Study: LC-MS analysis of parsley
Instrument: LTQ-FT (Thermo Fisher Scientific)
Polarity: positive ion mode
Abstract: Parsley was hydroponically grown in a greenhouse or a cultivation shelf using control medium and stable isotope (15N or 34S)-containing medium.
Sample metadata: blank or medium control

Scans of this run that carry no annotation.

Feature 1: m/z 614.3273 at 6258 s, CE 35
strong (>30%): 567.571 568.459 595.437 596.372
medium (5-30%): 331.268 335.398 367.336 425.375 464.346 509.670 550.512 569.627 578.639 597.233

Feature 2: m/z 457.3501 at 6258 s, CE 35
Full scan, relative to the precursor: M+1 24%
strong (>30%): 261.177 439.450
medium (5-30%): 253.123 309.157 315.214 331.181 353.254 397.309 401.362 411.362 412.206 421.241 425.189 438.506

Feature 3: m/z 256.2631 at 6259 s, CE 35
strong (>30%): 87.945 101.978 116.078
medium (5-30%): 73.975 81.048 83.018 96.980 109.022 130.060 144.103 158.176 172.173 200.180 214.271

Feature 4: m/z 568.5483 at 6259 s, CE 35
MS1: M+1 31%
strong (>30%): 550.662 551.687
medium (5-30%): 330.328
weak (<5%): 313.367 314.324 331.296 552.738

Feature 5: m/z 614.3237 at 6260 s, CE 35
strong (>30%): 567.663 568.571 595.563 596.440
medium (5-30%): 283.036 427.294 450.423 509.598 550.463 553.648 555.589 564.390 567.047 577.543

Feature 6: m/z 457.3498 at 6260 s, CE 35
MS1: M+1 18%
strong (>30%): 261.239 315.152 438.419 439.393
medium (5-30%): 207.235 253.149 283.198 310.815 331.230 383.041 393.439 407.390 411.216 412.298

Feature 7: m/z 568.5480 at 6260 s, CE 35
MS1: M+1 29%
strong (>30%): 550.663 551.704
medium (5-30%): 330.335
weak (<5%): 295.245 312.351 314.282 331.282 552.683

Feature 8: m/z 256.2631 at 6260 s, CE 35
strong (>30%): 88.011 101.967 116.117
medium (5-30%): 83.065 94.951 97.114 99.972 106.932 130.112 144.043 158.050 172.076 186.186 200.191

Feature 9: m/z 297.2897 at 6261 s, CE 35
strong (>30%): 279.326
medium (5-30%): 137.021 171.106 223.263 237.111 239.177 251.202 255.133 261.288 281.278
weak (<5%): 157.145 195.037 232.981 252.255

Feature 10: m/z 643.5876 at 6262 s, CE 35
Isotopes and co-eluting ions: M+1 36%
strong (>30%): 327.262 331.344 389.466 576.737 599.138 612.434 625.541 626.557 627.471
medium (5-30%): 567.925 585.729 597.589 599.862 609.148

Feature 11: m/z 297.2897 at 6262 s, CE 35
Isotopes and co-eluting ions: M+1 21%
strong (>30%): 279.180 281.007
medium (5-30%): 167.113 209.124 212.968 237.179 239.093 241.194 253.117 255.138 269.260 278.162 280.261 282.319

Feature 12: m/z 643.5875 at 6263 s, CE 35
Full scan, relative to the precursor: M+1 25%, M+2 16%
strong (>30%): 335.408 389.395 611.327 624.814 625.495
medium (5-30%): 329.225 331.364 415.485 433.031 585.725 593.058 596.858 597.623 626.298

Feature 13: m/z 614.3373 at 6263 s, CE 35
strong (>30%): 550.380 564.267 567.476 568.474 595.486 596.346
medium (5-30%): 331.274 509.679 525.499 532.440 553.491 569.491 582.528 597.493

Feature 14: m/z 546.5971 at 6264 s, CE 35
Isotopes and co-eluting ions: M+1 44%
strong (>30%): 296.352
medium (5-30%): 528.406
weak (<5%): 487.073 515.322 529.450

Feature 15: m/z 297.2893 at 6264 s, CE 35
strong (>30%): 279.326 281.140
medium (5-30%): 123.122 183.110 202.213 225.150 237.023 239.119 241.186 251.039 253.145 261.198 270.327 280.272

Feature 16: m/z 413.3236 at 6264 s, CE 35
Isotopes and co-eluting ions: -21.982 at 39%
strong (>30%): 217.178 394.412 395.373
medium (5-30%): 225.243 281.259 301.183 325.181 340.196 353.277 367.302 368.239 369.430 371.255 381.181

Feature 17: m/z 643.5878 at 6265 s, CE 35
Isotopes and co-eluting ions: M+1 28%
strong (>30%): 611.499 624.714 625.497
medium (5-30%): 331.352 415.357 509.721 561.398 567.790 579.411 583.504 585.675 596.383 597.473 626.606

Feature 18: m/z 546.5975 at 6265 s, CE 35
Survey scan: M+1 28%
strong (>30%): 296.350
medium (5-30%): 294.296 528.532
weak (<5%): 515.391 529.424

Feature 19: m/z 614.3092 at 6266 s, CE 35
strong (>30%): 307.360 567.725 568.615 595.545 596.388 597.429
medium (5-30%): 411.208 464.398 514.004 532.273 550.483 553.572 564.224 569.491

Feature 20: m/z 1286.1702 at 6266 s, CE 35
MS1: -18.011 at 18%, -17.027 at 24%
strong (>30%): 1005.981 1267.652 1268.415
medium (5-30%): 415.448 859.883 914.232 920.051 924.702 942.792 1008.346 1075.331 1146.177 1200.957 1242.740

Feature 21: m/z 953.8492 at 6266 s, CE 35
strong (>30%): 671.598 685.709 894.951 896.037 934.775 935.918 936.805 937.509
medium (5-30%): 697.971 698.947 699.805 777.531 893.691 912.044

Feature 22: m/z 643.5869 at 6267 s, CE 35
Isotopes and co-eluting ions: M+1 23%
strong (>30%): 335.415 611.496 624.851 625.586
medium (5-30%): 287.037 389.351 415.242 509.595 567.321 579.530 585.412 596.667 597.482 626.578

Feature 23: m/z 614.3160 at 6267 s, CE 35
strong (>30%): 307.371 567.578 568.403 595.668 596.545
medium (5-30%): 331.262 514.653 525.390 550.225 553.524 564.465 569.411 582.209 597.422

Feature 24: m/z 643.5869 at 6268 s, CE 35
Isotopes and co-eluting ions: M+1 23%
strong (>30%): 585.598 625.639 626.498 627.632
medium (5-30%): 312.385 313.335 327.257 331.382 335.349 389.383 581.503 586.572 598.364 612.366

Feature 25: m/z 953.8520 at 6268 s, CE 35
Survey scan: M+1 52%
strong (>30%): 671.782 672.829 894.751 895.924 934.920 935.835 936.886
medium (5-30%): 642.551 698.171 699.723 721.925 733.592 893.513 937.928

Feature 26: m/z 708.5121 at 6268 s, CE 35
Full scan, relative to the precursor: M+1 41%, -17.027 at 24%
strong (>30%): 438.463 451.467 452.152 509.769 519.357 633.486 648.761 650.542 662.670 663.680 672.898 689.855 690.595 691.710

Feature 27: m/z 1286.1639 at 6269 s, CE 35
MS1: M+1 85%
strong (>30%): 656.591 665.561 857.875 1005.982 1007.572 1029.647 1033.755 1055.253 1076.528 1189.359 1200.333 1201.918 1224.609 1236.816

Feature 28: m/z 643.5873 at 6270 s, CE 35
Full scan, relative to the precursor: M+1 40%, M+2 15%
strong (>30%): 327.341 336.390 389.275 585.547 598.100 625.877 626.663 627.488
medium (5-30%): 275.346 285.137 580.876 586.642 608.444 611.904

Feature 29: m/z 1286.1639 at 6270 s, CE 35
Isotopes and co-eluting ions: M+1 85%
strong (>30%): 1286.148
medium (5-30%): 745.523 812.896 857.912 974.019 984.991 1032.913 1051.884 1054.201 1085.350 1098.957 1161.286 1221.495 1266.279

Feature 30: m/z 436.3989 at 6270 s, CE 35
strong (>30%): 195.127 391.090
medium (5-30%): 405.249 418.355 419.109
weak (<5%): 133.045 151.080 186.242 355.326 372.931 377.242 400.767 417.395
